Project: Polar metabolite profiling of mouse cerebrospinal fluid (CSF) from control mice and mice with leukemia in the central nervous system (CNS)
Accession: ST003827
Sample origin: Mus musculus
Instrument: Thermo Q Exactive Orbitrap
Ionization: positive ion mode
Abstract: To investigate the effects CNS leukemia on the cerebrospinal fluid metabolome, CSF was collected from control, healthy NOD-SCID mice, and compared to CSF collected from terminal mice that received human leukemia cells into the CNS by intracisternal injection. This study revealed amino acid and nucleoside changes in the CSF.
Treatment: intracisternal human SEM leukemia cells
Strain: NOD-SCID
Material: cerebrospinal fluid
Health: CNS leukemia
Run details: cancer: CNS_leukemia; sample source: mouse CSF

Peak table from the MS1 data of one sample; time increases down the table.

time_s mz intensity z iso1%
114 366.234 8.9e5 - -
114 279.179 7.8e5 - -
114 209.153 7.7e5 - -
114 254.174 7.3e5 - -
114 269.138 7.1e5 - -
114 395.036 6.8e5 - -
114 270.242 5.6e5 - -
114 396.273 5.5e5 - -
114 434.083 5.5e5 - -
114 398.289 5.4e5 - -
114 639.013 5.3e5 - -
114 376.175 5.2e5 - -
114 249.205 5.2e5 - -
114 344.218 5.0e5 - -
114 302.195 4.9e5 - -
114 442.336 4.5e5 - -
114 305.210 4.4e5 - -
114 599.353 4.4e5 - -
114 320.169 4.1e5 - -
114 308.279 3.9e5 - -
114 298.150 3.9e5 - -
114 352.247 3.4e5 - -
114 504.296 3.2e5 - -
116 192.138 2.4e6 - -
116 191.164 1.5e6 - -
116 300.216 1.3e6 - -
116 571.958 1.2e6 - -
116 308.104 1.1e6 - -
116 158.154 7.9e5 - -
116 289.150 7.4e5 - -
116 273.253 4.5e5 - -
117 398.099 2.4e6 - -
117 274.110 2.3e6 - -
117 490.243 1.9e6 - -
117 378.987 1.3e6 - -
117 309.226 1.0e6 - -
117 72.477 1.0e6 - -
117 202.118 9.2e5 - -
117 363.091 8.4e5 - -
119 348.064 2.4e6 - -
119 674.325 1.2e6 - -
119 113.060 8.2e5 - -
119 660.311 8.1e5 - -
119 72.476 6.8e5 - -
120 238.129 2.2e6 - -
120 296.104 2.2e6 - -
120 520.332 1.1e6 - -
120 560.265 9.5e5 - -
122 476.305 2.6e6 - -
122 154.023 1.4e6 - -
122 393.208 1.1e6 - -
122 91.697 8.4e5 - -
124 141.010 1.8e6 - -
124 242.174 1.6e6 - -
124 210.148 1.5e6 - -
124 237.091 1.4e6 - -
124 252.078 1.1e6 - -
125 128.062 2.5e6 - -
125 116.062 2.2e6 - -
125 326.114 1.8e6 - -
125 191.043 1.7e6 - -
125 130.077 8.7e5 - -
127 251.111 2.5e6 - -
127 226.179 2.0e6 - -
127 213.098 1.5e6 - -
128 193.143 2.3e6 - -
128 221.169 2.0e6 - -
128 153.070 1.9e6 - -
128 514.241 1.8e6 - -
128 167.007 1.8e6 - -
128 154.077 1.2e6 - -
128 248.083 9.9e5 - -
130 305.104 2.0e6 - -
130 349.182 1.3e6 - -
130 160.042 1.0e6 - -
130 721.207 9.5e5 - -
130 486.211 9.0e5 - -
132 192.159 2.7e6 - -
132 256.175 2.6e6 - -
132 339.110 2.3e6 - -
132 572.258 2.0e6 - -
132 239.995 1.9e6 - -
132 638.286 1.5e6 - -
132 449.347 1.1e6 - -
132 204.138 8.4e5 - -
133 225.081 2.2e6 - -
133 129.070 1.7e6 - -
133 169.072 1.5e6 - -
133 153.028 1.1e6 - -
133 138.994 9.6e5 - -
133 199.083 8.4e5 - -
135 388.072 2.0e6 - -
135 208.069 1.9e6 - -
135 516.007 1.6e6 - -
135 224.172 1.3e6 - -
135 227.078 9.6e5 - -
135 138.010 6.7e5 - -
135 164.082 6.6e5 - -
136 151.086 2.5e6 - -
136 222.031 2.0e6 - -
